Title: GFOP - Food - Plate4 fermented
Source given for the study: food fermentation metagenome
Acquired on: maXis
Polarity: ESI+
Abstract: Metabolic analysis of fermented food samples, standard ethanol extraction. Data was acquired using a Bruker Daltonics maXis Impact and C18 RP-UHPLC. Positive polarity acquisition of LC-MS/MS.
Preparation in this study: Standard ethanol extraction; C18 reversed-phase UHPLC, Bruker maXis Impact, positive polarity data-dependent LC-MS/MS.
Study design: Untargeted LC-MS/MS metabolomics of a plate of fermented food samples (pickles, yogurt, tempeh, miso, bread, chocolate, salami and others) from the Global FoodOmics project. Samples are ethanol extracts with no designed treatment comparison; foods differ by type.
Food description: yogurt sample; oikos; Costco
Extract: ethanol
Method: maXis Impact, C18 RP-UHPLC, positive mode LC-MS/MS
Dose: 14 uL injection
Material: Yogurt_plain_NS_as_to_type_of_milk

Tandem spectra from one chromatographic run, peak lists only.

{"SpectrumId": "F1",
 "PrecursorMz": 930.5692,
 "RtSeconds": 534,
 "m_z": [89.061, 109.102, 133.088, 177.114, 199.135, 200.139, 265.254, 309.282, 310.285, 569.318, 927.564, 928.084, 928.585, 930.570],
 "abundance": [27, 26, 43, 28, 420, 52, 31, 528, 116, 26, 23, 54, 44, 999]}

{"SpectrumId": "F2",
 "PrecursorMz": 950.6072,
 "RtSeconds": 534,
 "m_z": [89.060, 133.087, 177.112, 199.135, 200.138, 309.282, 310.284, 481.269, 525.289, 950.602],
 "abundance": [63, 149, 87, 739, 73, 999, 221, 49, 53, 76]}

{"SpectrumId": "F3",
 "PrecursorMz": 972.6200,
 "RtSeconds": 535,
 "m_z": [133.088, 177.113, 199.135, 200.139, 309.282, 310.286, 886.548, 887.039, 908.561, 909.061, 972.619],
 "abundance": [167, 71, 656, 68, 999, 201, 57, 71, 53, 42, 86]}

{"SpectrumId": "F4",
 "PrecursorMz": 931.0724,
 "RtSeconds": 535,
 "m_z": [109.103, 133.087, 199.135, 200.137, 265.254, 309.282, 310.285, 481.267, 525.293, 908.557, 928.076, 928.593, 929.097, 931.073],
 "abundance": [30, 70, 401, 62, 31, 562, 136, 35, 30, 30, 37, 69, 33, 999]}

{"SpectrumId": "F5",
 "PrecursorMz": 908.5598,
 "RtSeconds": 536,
 "m_z": [89.060, 109.102, 133.087, 199.135, 200.138, 265.256, 309.282, 310.285, 481.259, 525.292, 886.547, 906.074, 906.570, 908.556],
 "abundance": [21, 21, 54, 340, 62, 26, 469, 110, 19, 31, 22, 38, 36, 999]}

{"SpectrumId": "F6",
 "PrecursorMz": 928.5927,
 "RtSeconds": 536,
 "m_z": [109.103, 133.087, 177.114, 199.135, 200.138, 265.256, 309.282, 310.285, 311.289, 481.265, 525.291, 928.581],
 "abundance": [45, 97, 55, 713, 72, 43, 999, 187, 43, 48, 43, 52]}

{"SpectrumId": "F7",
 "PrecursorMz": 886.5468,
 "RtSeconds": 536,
 "m_z": [89.061, 109.103, 133.087, 199.134, 200.139, 265.254, 309.282, 310.286, 481.270, 525.292, 569.324, 884.047, 884.562, 886.545],
 "abundance": [17, 27, 42, 341, 59, 19, 393, 103, 27, 20, 17, 24, 25, 999]}

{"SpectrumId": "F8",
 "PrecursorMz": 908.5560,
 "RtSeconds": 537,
 "m_z": [109.102, 133.088, 177.114, 199.135, 200.137, 309.282, 310.286, 481.267, 906.071, 906.578, 908.558],
 "abundance": [27, 49, 29, 378, 44, 563, 123, 33, 37, 24, 999]}

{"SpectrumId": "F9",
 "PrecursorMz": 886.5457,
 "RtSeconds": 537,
 "m_z": [109.103, 133.087, 155.108, 199.134, 200.138, 265.252, 309.283, 310.285, 481.268, 525.295, 864.533, 884.056, 884.560, 886.545],
 "abundance": [23, 54, 20, 332, 42, 23, 479, 108, 28, 21, 22, 31, 20, 999]}

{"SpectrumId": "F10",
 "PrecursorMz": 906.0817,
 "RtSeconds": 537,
 "m_z": [109.103, 133.088, 177.115, 199.135, 200.137, 309.282, 310.285, 481.265, 906.082],
 "abundance": [59, 144, 58, 688, 92, 999, 198, 45, 93]}

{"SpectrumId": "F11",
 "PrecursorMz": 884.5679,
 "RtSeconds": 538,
 "m_z": [133.087, 199.135, 200.138, 265.257, 309.282, 310.287, 884.568],
 "abundance": [110, 720, 75, 53, 999, 225, 57]}

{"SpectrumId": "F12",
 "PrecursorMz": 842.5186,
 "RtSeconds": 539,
 "m_z": [109.102, 133.087, 184.074, 199.135, 200.139, 265.254, 309.281, 310.286, 481.268, 525.292, 839.501, 840.029, 842.518],
 "abundance": [34, 54, 20, 344, 36, 27, 467, 99, 20, 25, 19, 25, 999]}
